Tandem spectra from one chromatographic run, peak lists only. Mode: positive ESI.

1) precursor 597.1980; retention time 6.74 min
MAIN PEAKS: m/z 471.1843, 472.1837, 228.0600, 307.2019
OTHER PEAKS: m/z 561.3303, 480.1531, 580.2065, 300.1349, 321.1854, 266.1784, 461.0839, 439.2105, 287.1695, 501.6899

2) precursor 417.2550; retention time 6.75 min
MAIN PEAKS: m/z 246.1897, 246.2012, 400.2795, 164.1082, 225.1396, 218.1454, 300.2018, 218.1643, 94.0702, 226.1387, 399.3086, 229.0802, 260.1676, 244.1661

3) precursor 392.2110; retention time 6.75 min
MAIN PEAKS: m/z 392.2120, 317.2054, 349.1077, 282.1530, 335.2179, 360.1063, 121.1064, 114.0944, 317.2253, 335.2381, 305.2051, 330.2516, 318.2190, 219.1235

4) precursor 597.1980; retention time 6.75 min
MAIN PEAKS: m/z 471.1823, 390.1848, 471.2064, 550.3842, 506.6574, 561.3132, 253.1321, 199.0966, 333.2044, 460.2013, 470.2605, 332.2606, 481.8105, 472.1827

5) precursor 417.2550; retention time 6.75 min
MAIN PEAKS: m/z 246.1889, 164.1096, 181.0666, 400.2621, 159.0941, 360.2597, 400.2788, 91.0540, 201.2111, 336.2051, 135.0812, 263.1740, 263.0951, 218.1571

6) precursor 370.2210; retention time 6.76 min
MAIN PEAKS: m/z 159.1267, 133.1092, 149.0966, 228.0959, 119.0833, 213.1619, 55.0230, 116.0849, 330.1463, 131.0878, 328.1740, 135.1167, 204.0736, 245.1092

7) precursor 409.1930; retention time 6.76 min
MAIN PEAKS: m/z 369.2020, 351.1830, 264.1822, 243.1299, 126.1346, 163.1232, 251.1089, 164.0344, 368.1700, 251.0981, 326.0453, 210.1134, 391.2528, 222.1894

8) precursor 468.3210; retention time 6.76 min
MAIN PEAKS: m/z 468.3195, 428.2461, 96.0865, 451.2621, 372.3062, 237.1011, 387.1439, 304.7669, 100.1160, 362.2422, 421.2987, 211.1146, 139.0781, 149.0260

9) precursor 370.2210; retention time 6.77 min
MAIN PEAKS: m/z 370.2214, 219.1502, 234.0998, 174.1039, 135.1195, 182.1555, 185.0354, 121.1019, 329.1429, 119.0859, 145.1047, 353.0750, 91.0553, 300.8862

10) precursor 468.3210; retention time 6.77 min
MAIN PEAKS: m/z 324.0790, 407.1783, 210.1533, 114.0925, 425.2608, 275.1028, 451.3525, 407.2312, 410.2660, 121.1013, 375.1460, 219.1593, 161.1333, 435.3334

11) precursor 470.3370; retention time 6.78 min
MAIN PEAKS: m/z 149.0234, 265.1084, 207.0653
OTHER PEAKS: m/z 189.0511, 161.0631

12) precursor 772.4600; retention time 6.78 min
MAIN PEAKS: m/z 772.4661, 755.4479, 133.0846, 165.0918, 121.0646, 89.0606, 177.1172, 209.1246, 713.3907, 177.1095, 221.1499, 175.0898, 265.1630, 756.4526

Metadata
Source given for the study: cover crops
Preparation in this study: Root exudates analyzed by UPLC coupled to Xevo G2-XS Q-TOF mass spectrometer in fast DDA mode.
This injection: material: root exudate
Study: CoverCrop RootExudates LCMS/MS DDA
Accession: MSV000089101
